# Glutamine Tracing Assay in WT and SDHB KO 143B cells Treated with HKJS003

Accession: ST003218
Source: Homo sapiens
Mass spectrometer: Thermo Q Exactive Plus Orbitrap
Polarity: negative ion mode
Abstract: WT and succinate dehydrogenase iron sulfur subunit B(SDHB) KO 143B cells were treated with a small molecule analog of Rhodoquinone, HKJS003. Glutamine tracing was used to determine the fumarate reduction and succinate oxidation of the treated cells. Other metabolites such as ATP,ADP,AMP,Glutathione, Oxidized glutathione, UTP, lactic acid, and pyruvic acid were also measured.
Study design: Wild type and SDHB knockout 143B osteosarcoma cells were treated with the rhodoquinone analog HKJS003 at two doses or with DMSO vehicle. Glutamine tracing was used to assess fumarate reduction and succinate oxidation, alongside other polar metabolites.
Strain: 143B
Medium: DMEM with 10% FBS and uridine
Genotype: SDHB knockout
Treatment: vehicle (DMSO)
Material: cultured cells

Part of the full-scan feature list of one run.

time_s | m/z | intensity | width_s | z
358 | 99.044 | 5.7e4 | 42 | -
358 | 87.039 | 5.1e4 | 13 | -
358 | 320.011 | 7.4e4 | 13 | -
359 | 104.034 | 1.4e5 | 14 | -
359 | 251.105 | 1.2e5 | 18 | -
359 | 84.044 | 9.5e4 | 17 | -
359 | 170.046 | 7.6e4 | 9 | -
359 | 95.060 | 6.9e4 | 13 | -
359 | 164.065 | 5.2e4 | 6 | -
359 | 317.079 | 6.7e4 | 10 | 1
359 | 331.029 | 5.1e4 | 14 | -
361 | 137.035 | 3.9e5 | 26 | -
361 | 74.023 | 3.8e5 | 32 | -
361 | 147.042 | 2.9e5 | 17 | -
361 | 124.990 | 1.2e5 | 16 | -
361 | 93.045 | 1.2e5 | 25 | -
361 | 208.020 | 7.5e4 | 13 | -
361 | 172.051 | 7.3e4 | 20 | -
361 | 84.019 | 6.9e4 | 14 | -
361 | 219.088 | 6.8e4 | 25 | -
361 | 141.066 | 6.8e4 | 26 | -
361 | 84.027 | 6.8e4 | 29 | -
361 | 197.083 | 6.5e4 | 22 | -
361 | 172.991 | 6.5e4 | 19 | -
361 | 182.056 | 6.3e4 | 6 | -
361 | 248.582 | 6.1e4 | 4 | -
361 | 187.081 | 5.9e4 | 17 | -
361 | 119.035 | 5.3e4 | 9 | -
361 | 160.070 | 5.2e4 | 6 | -
361 | 199.098 | 5.1e4 | 33 | -
361 | 231.023 | 3.2e5 | 16 | -
362 | 117.020 | 2.1e5 | 9 | -
362 | 203.067 | 1.5e5 | 17 | -
362 | 155.035 | 1.2e5 | 7 | -
362 | 193.073 | 1.0e5 | 20 | -
362 | 182.046 | 1.0e5 | 9 | -
362 | 223.074 | 9.6e4 | 8 | -
362 | 190.062 | 8.3e4 | 20 | -
362 | 94.040 | 7.7e4 | 20 | -
362 | 149.035 | 7.7e4 | 19 | -
362 | 126.019 | 7.2e4 | 22 | -
362 | 217.073 | 7.0e4 | 25 | -
362 | 97.003 | 6.8e4 | 19 | -
362 | 144.019 | 6.8e4 | 6 | -
362 | 135.038 | 6.6e4 | 9 | -
362 | 123.030 | 6.5e4 | 9 | -
362 | 159.102 | 6.0e4 | 48 | -
362 | 218.068 | 5.7e4 | 6 | -
362 | 180.041 | 5.4e4 | 12 | -
362 | 174.041 | 5.2e4 | 6 | -
362 | 197.057 | 5.1e4 | 10 | -
363 | 189.040 | 2.6e5 | 17 | -
363 | 168.027 | 1.3e5 | 14 | -
363 | 167.034 | 1.3e5 | 16 | -
363 | 315.081 | 5.5e4 | 10 | -
366 | 133.065 | 6.7e4 | 58 | -
366 | 226.084 | 5.3e4 | 16 | -
368 | 218.068 | 6.8e4 | 10 | -
371 | 242.078 | 1.5e5 | 14 | -
371 | 117.019 | 1.5e5 | 6 | -
371 | 107.037 | 1.2e5 | 6 | -
371 | 204.089 | 1.1e5 | 20 | -
371 | 177.041 | 1.1e5 | 19 | -
371 | 176.046 | 1.1e5 | 23 | -
371 | 143.035 | 1.0e5 | 16 | -
371 | 148.062 | 1.0e5 | 23 | -
371 | 176.057 | 9.1e4 | 13 | -
371 | 155.045 | 8.3e4 | 22 | -
371 | 215.093 | 7.4e4 | 28 | -
371 | 121.059 | 6.7e4 | 10 | -
371 | 119.043 | 6.1e4 | 6 | -
371 | 90.932 | 5.6e4 | 20 | -
371 | 207.088 | 5.6e4 | 16 | -
371 | 170.072 | 5.5e4 | 7 | -
371 | 160.070 | 5.4e4 | 9 | -
371 | 117.928 | 5.4e4 | 26 | -
371 | 182.056 | 5.3e4 | 13 | -
371 | 268.096 | 5.1e4 | 7 | -
371 | 92.032 | 5.1e4 | 17 | -
372 | 194.905 | 2.5e5 | 130 | -
372 | 106.036 | 5.6e4 | 7 | -
372 | 180.989 | 5.6e4 | 20 | -
372 | 96.044 | 5.4e4 | 17 | -
372 | 84.019 | 5.3e4 | 10 | -
374 | 122.966 | 1.1e5 | 46 | -
374 | 122.071 | 6.5e4 | 20 | -
375 | 281.116 | 7.0e4 | 16 | -
375 | 95.060 | 5.8e4 | 12 | -
375 | 215.057 | 5.0e4 | 19 | -
377 | 180.033 | 2.2e5 | 16 | -
377 | 228.932 | 1.6e5 | 38 | -
377 | 180.957 | 7.2e4 | 13 | -
377 | 178.902 | 5.5e4 | 49 | -
378 | 244.906 | 7.5e4 | 31 | -
379 | 162.959 | 2.9e5 | 42 | -
379 | 117.019 | 1.2e5 | 4 | -
379 | 178.933 | 5.3e4 | 29 | -
381 | 198.954 | 6.5e4 | 15 | -
381 | 77.968 | 6.2e4 | 29 | -
381 | 168.049 | 5.9e4 | 38 | -
381 | 213.149 | 5.2e4 | 12 | -
382 | 146.081 | 1.6e5 | 16 | -
382 | 204.913 | 7.8e4 | 39 | -
384 | 117.074 | 2.9e5 | 6 | -
384 | 258.921 | 6.7e4 | 82 | -
384 | 130.094 | 6.3e4 | 20 | -
387 | 95.979 | 2.4e5 | 173 | -
387 | 201.049 | 1.1e5 | 19 | -
387 | 188.939 | 8.6e4 | 38 | -
387 | 113.060 | 6.7e4 | 51 | -
387 | 119.043 | 6.5e4 | 6 | -
387 | 112.003 | 5.2e4 | 6 | -
387 | 125.071 | 5.1e4 | 9 | -
388 | 100.984 | 2.2e5 | 300 | -
388 | 152.995 | 1.4e5 | 16 | -
388 | 283.079 | 1.3e5 | 21 | -
388 | 116.066 | 1.1e5 | 7 | -
388 | 156.063 | 9.4e4 | 13 | -
388 | 126.019 | 7.4e4 | 46 | -
388 | 134.972 | 6.6e4 | 32 | -
390 | 117.020 | 1.9e5 | 9 | -
390 | 137.046 | 1.0e5 | 16 | -
390 | 72.008 | 9.8e4 | 183 | -
390 | 206.046 | 9.5e4 | 44 | -
390 | 155.107 | 7.7e4 | 98 | -
390 | 118.004 | 7.5e4 | 13 | -
390 | 94.040 | 6.9e4 | 10 | -
390 | 212.057 | 6.8e4 | 12 | -
390 | 187.073 | 6.4e4 | 14 | -
390 | 108.032 | 5.9e4 | 9 | -
390 | 96.044 | 5.4e4 | 25 | -
390 | 109.003 | 5.2e4 | 9 | -
391 | 255.133 | 2.8e5 | 13 | -
391 | 225.089 | 2.4e5 | 20 | 1
391 | 158.071 | 1.7e5 | 42 | -
391 | 237.089 | 1.6e5 | 33 | -
391 | 96.976 | 1.5e5 | 173 | -
391 | 204.089 | 1.4e5 | 74 | -
391 | 230.105 | 1.4e5 | 16 | -
391 | 176.046 | 1.2e5 | 42 | -
391 | 182.047 | 1.1e5 | 19 | -
391 | 167.057 | 1.1e5 | 292 | -
391 | 172.070 | 1.0e5 | 19 | -
391 | 172.051 | 8.7e4 | 23 | -
391 | 217.073 | 8.3e4 | 6 | -
391 | 149.054 | 7.3e4 | 19 | -
391 | 187.081 | 7.0e4 | 12 | -
391 | 97.003 | 6.9e4 | 22 | -
391 | 131.043 | 6.9e4 | 6 | -
391 | 190.062 | 6.8e4 | 25 | -
391 | 207.088 | 6.7e4 | 22 | -
391 | 189.041 | 6.6e4 | 12 | -
391 | 264.101 | 6.3e4 | 23 | -
391 | 249.090 | 6.2e4 | 7 | -
391 | 94.992 | 5.9e4 | 39 | -
391 | 121.003 | 5.5e4 | 6 | -
391 | 235.074 | 5.1e4 | 6 | -
393 | 194.939 | 1.1e5 | 45 | -
393 | 174.954 | 8.0e4 | 74 | -
393 | 198.954 | 7.3e4 | 43 | -
393 | 93.045 | 5.9e4 | 6 | -
393 | 137.966 | 5.3e4 | 17 | -
393 | 262.029 | 7.9e4 | 13 | -
394 | 290.037 | 9.0e4 | 15 | -
394 | 84.027 | 7.4e4 | 16 | -
394 | 78.958 | 7.2e4 | 61 | -
394 | 145.086 | 6.0e4 | 30 | -
394 | 84.019 | 5.1e4 | 13 | -
395 | 187.097 | 8.7e4 | 104 | -
395 | 115.029 | 7.7e4 | 35 | -
395 | 174.041 | 6.5e4 | 7 | -
397 | 119.043 | 5.5e4 | 10 | -
397 | 131.043 | 5.4e4 | 6 | -
398 | 282.085 | 1.2e5 | 13 | 1
398 | 217.073 | 6.6e4 | 6 | -
398 | 121.059 | 6.4e4 | 23 | -
398 | 213.149 | 6.1e4 | 12 | -
398 | 195.067 | 5.0e4 | 6 | -
400 | 107.037 | 1.3e5 | 10 | -
400 | 185.046 | 1.2e5 | 42 | -
400 | 108.044 | 8.9e4 | 127 | -
400 | 197.083 | 8.9e4 | 33 | -
400 | 231.100 | 5.9e4 | 4 | -
400 | 256.085 | 5.0e4 | 95 | -
403 | 258.183 | 6.0e4 | 20 | -
405 | 206.067 | 1.9e5 | 22 | -
405 | 100.003 | 1.2e5 | 65 | -
405 | 137.986 | 1.1e5 | 36 | -
405 | 155.045 | 7.3e4 | 42 | -
405 | 111.044 | 5.2e4 | 24 | -
406 | 396.146 | 5.6e4 | 24 | -
407 | 76.003 | 4.3e5 | 6 | -
407 | 108.038 | 2.9e5 | 43 | -
407 | 94.003 | 2.8e5 | 29 | -
407 | 97.039 | 2.5e5 | 56 | -
407 | 104.024 | 1.5e5 | 35 | -
407 | 180.056 | 1.2e5 | 10 | -
407 | 84.019 | 1.0e5 | 9 | -
407 | 123.030 | 9.1e4 | 49 | -
407 | 94.040 | 8.9e4 | 27 | -
407 | 131.070 | 8.2e4 | 62 | -
407 | 79.029 | 8.0e4 | 27 | -
407 | 222.078 | 7.1e4 | 7 | -
408 | 170.996 | 2.1e5 | 42 | -
408 | 180.073 | 1.0e5 | 11 | -
408 | 180.989 | 8.7e4 | 11 | -
408 | 220.084 | 5.2e4 | 8 | -
410 | 115.052 | 3.5e5 | 13 | -
410 | 117.065 | 2.5e5 | 11 | -
410 | 118.062 | 1.9e5 | 13 | -
410 | 118.068 | 9.0e4 | 11 | -
410 | 103.998 | 8.6e4 | 120 | -
410 | 485.134 | 6.7e4 | 22 | -
410 | 259.130 | 6.6e4 | 17 | -
410 | 117.059 | 6.4e4 | 6 | -
410 | 95.060 | 6.2e4 | 13 | -
410 | 142.050 | 5.7e4 | 64 | -
410 | 196.028 | 5.7e4 | 9 | -
410 | 392.158 | 6.2e4 | 16 | -
411 | 586.180 | 3.7e5 | 10 | 1
411 | 163.039 | 2.7e5 | 16 | -
411 | 196.062 | 2.0e5 | 45 | -
411 | 150.055 | 1.5e5 | 14 | -
411 | 181.063 | 1.3e5 | 13 | -
411 | 107.037 | 1.3e5 | 7 | -
411 | 361.141 | 1.2e5 | 7 | 1
411 | 212.057 | 1.2e5 | 13 | -
411 | 608.162 | 9.6e4 | 16 | 1
411 | 300.026 | 9.0e4 | 18 | -
411 | 602.154 | 8.8e4 | 12 | 1
411 | 134.060 | 8.7e4 | 16 | -
411 | 207.012 | 7.0e4 | 54 | -
411 | 137.071 | 6.9e4 | 36 | -
411 | 789.236 | 6.3e4 | 7 | -
411 | 96.044 | 6.0e4 | 22 | -
411 | 135.011 | 5.6e4 | 7 | -
411 | 125.071 | 5.4e4 | 11 | -
411 | 173.117 | 5.4e4 | 19 | -
411 | 332.136 | 5.3e4 | 11 | -
411 | 155.070 | 5.3e4 | 12 | -
411 | 594.211 | 9.8e4 | 16 | 1
411 | 514.225 | 6.6e4 | 19 | 1
413 | 391.155 | 3.7e5 | 14 | -
413 | 151.060 | 3.2e5 | 14 | -
413 | 168.077 | 2.3e5 | 17 | -
413 | 187.108 | 1.9e5 | 13 | -
413 | 218.022 | 1.4e5 | 23 | -
413 | 421.079 | 1.4e5 | 20 | -
413 | 336.899 | 1.0e5 | 14 | 1
413 | 283.069 | 8.8e4 | 14 | -
413 | 248.054 | 8.7e4 | 20 | -
413 | 238.025 | 8.6e4 | 16 | -
413 | 215.093 | 7.4e4 | 42 | -
413 | 432.010 | 6.8e4 | 14 | 1
413 | 564.184 | 6.6e4 | 11 | 1
413 | 528.241 | 5.4e4 | 19 | 1
413 | 105.018 | 5.3e4 | 14 | -
413 | 410.162 | 5.2e4 | 26 | -
414 | 203.051 | 1.2e5 | 23 | -
414 | 180.077 | 1.1e5 | 23 | -
414 | 164.065 | 6.6e4 | 13 | -
414 | 206.163 | 5.6e4 | 12 | -
414 | 406.903 | 7.4e4 | 20 | -
416 | 222.044 | 7.2e4 | 13 | -
416 | 168.041 | 6.5e4 | 17 | -
416 | 165.019 | 5.8e4 | 51 | -
416 | 228.099 | 5.6e4 | 14 | -
416 | 427.087 | 9.3e4 | 23 | -
417 | 109.003 | 1.0e5 | 13 | -
417 | 135.038 | 7.0e4 | 26 | -
417 | 85.998 | 6.2e4 | 7 | -
417 | 94.992 | 5.5e4 | 29 | -
418 | 115.014 | 2.0e5 | 24 | -
418 | 153.091 | 5.8e4 | 25 | -
418 | 220.083 | 5.8e4 | 10 | -
418 | 133.065 | 5.8e4 | 30 | -
420 | 154.946 | 3.8e5 | 75 | -
420 | 242.041 | 3.2e5 | 26 | 1
420 | 308.013 | 1.4e5 | 12 | 1
420 | 258.015 | 6.9e4 | 26 | -
420 | 348.006 | 6.5e4 | 10 | -
420 | 323.987 | 5.5e4 | 10 | -
420 | 144.110 | 5.5e4 | 25 | -
421 | 172.062 | 4.2e5 | 43 | -
421 | 144.056 | 4.0e5 | 43 | -
421 | 135.044 | 3.9e5 | 42 | -
421 | 202.073 | 3.7e5 | 42 | -
421 | 133.040 | 2.8e5 | 72 | -
421 | 117.020 | 2.6e5 | 33 | -
421 | 152.046 | 2.1e5 | 62 | -
421 | 161.082 | 2.1e5 | 65 | -
421 | 174.078 | 1.9e5 | 42 | -
421 | 174.067 | 1.7e5 | 43 | -
421 | 159.030 | 1.5e5 | 43 | -
421 | 147.030 | 1.5e5 | 53 | -
421 | 199.073 | 1.5e5 | 42 | -
421 | 200.057 | 1.5e5 | 42 | -
421 | 199.062 | 1.5e5 | 42 | -
421 | 188.093 | 1.4e5 | 9 | -
421 | 241.084 | 1.3e5 | 12 | -
421 | 223.074 | 1.2e5 | 4 | -
421 | 224.094 | 1.1e5 | 39 | -
421 | 182.047 | 1.1e5 | 7 | -
421 | 176.057 | 1.1e5 | 62 | -
421 | 227.105 | 9.9e4 | 7 | -
421 | 137.046 | 9.0e4 | 17 | -
421 | 218.068 | 8.5e4 | 7 | -
421 | 141.030 | 8.0e4 | 45 | -
421 | 230.068 | 8.0e4 | 36 | -
421 | 212.057 | 7.8e4 | 6 | -
421 | 227.068 | 7.8e4 | 5 | -
421 | 117.045 | 7.7e4 | 14 | -
421 | 126.055 | 7.5e4 | 62 | -
421 | 141.066 | 7.4e4 | 29 | -
421 | 226.109 | 7.1e4 | 9 | -
421 | 119.043 | 7.0e4 | 13 | -
421 | 119.035 | 6.8e4 | 14 | -
421 | 189.041 | 6.7e4 | 6 | -
421 | 124.039 | 6.5e4 | 30 | -
421 | 215.057 | 6.2e4 | 23 | -
421 | 106.048 | 6.1e4 | 17 | -
421 | 100.998 | 6.0e4 | 14 | -
421 | 197.057 | 5.7e4 | 9 | -
421 | 283.078 | 5.3e4 | 12 | -
421 | 95.060 | 5.3e4 | 19 | -
421 | 181.051 | 5.2e4 | 9 | -
421 | 257.080 | 5.1e4 | 4 | -
421 | 123.066 | 5.1e4 | 20 | -
421 | 242.068 | 5.0e4 | 4 | -
423 | 173.957 | 1.3e5 | 20 | -
423 | 74.992 | 1.0e5 | 32 | -
423 | 108.032 | 8.3e4 | 32 | -
423 | 118.004 | 7.1e4 | 6 | -
423 | 217.073 | 6.9e4 | 7 | -
423 | 139.014 | 6.4e4 | 25 | -
423 | 206.046 | 6.0e4 | 13 | -
423 | 145.086 | 5.5e4 | 25 | -
423 | 111.044 | 5.4e4 | 16 | -
423 | 93.045 | 5.2e4 | 20 | -
424 | 162.959 | 2.0e5 | 15 | -
424 | 84.019 | 7.4e4 | 25 | -
424 | 360.131 | 7.2e4 | 10 | -
424 | 84.027 | 6.8e4 | 29 | -
424 | 90.932 | 5.1e4 | 10 | -
424 | 213.149 | 5.0e4 | 19 | -
426 | 116.927 | 3.1e5 | 51 | -
426 | 122.966 | 8.1e4 | 16 | -
427 | 228.932 | 8.8e4 | 12 | -
429 | 99.044 | 6.0e4 | 27 | -
430 | 242.052 | 3.5e5 | 10 | -
430 | 151.039 | 7.1e4 | 29 | -
430 | 162.040 | 5.7e4 | 13 | -
430 | 505.249 | 5.6e4 | 10 | 1
430 | 97.028 | 5.5e4 | 19 | -
430 | 491.233 | 6.1e4 | 12 | -
431 | 113.023 | 3.1e5 | 19 | -
431 | 71.013 | 3.0e5 | 19 | -
431 | 153.016 | 1.4e5 | 10 | -
431 | 220.007 | 9.9e4 | 15 | -
431 | 194.939 | 9.3e4 | 13 | -
431 | 139.975 | 6.6e4 | 20 | -
431 | 315.094 | 5.8e4 | 9 | -
431 | 113.060 | 5.7e4 | 17 | -
431 | 72.992 | 5.4e4 | 17 | -
431 | 159.102 | 5.1e4 | 20 | -
433 | 171.077 | 5.7e4 | 9 | -
433 | 169.086 | 5.1e4 | 12 | -
434 | 143.034 | 1.3e5 | 20 | -
434 | 164.115 | 7.4e4 | 20 | -
434 | 256.060 | 5.4e4 | 17 | -
435 | 257.819 | 9.4e4 | 6 | -
435 | 255.822 | 7.5e4 | 7 | -
436 | 173.046 | 3.6e5 | 64 | -
436 | 184.062 | 2.8e5 | 20 | -
436 | 201.078 | 2.5e5 | 64 | -
436 | 214.073 | 2.4e5 | 30 | -
436 | 228.089 | 2.4e5 | 10 | -
436 | 117.020 | 2.4e5 | 10 | -
436 | 136.032 | 2.2e5 | 19 | -
436 | 212.094 | 2.1e5 | 14 | -
436 | 156.056 | 1.9e5 | 20 | -
436 | 188.057 | 1.8e5 | 64 | -
436 | 89.013 | 1.7e5 | 17 | -
436 | 205.073 | 1.7e5 | 19 | -
436 | 193.073 | 1.5e5 | 20 | -
436 | 191.093 | 1.5e5 | 64 | -
436 | 155.036 | 1.5e5 | 17 | -
436 | 322.083 | 1.5e5 | 10 | -
436 | 107.037 | 1.4e5 | 30 | -
436 | 226.073 | 1.3e5 | 6 | -
436 | 172.051 | 1.1e5 | 19 | -
436 | 170.046 | 1.0e5 | 14 | -
436 | 197.083 | 9.2e4 | 13 | -
436 | 218.068 | 9.1e4 | 17 | -
436 | 158.054 | 9.0e4 | 16 | -
436 | 144.019 | 7.7e4 | 17 | -
436 | 128.971 | 7.7e4 | 6 | -
436 | 147.055 | 7.7e4 | 55 | -
436 | 217.073 | 7.4e4 | 17 | -
436 | 207.088 | 7.3e4 | 26 | -
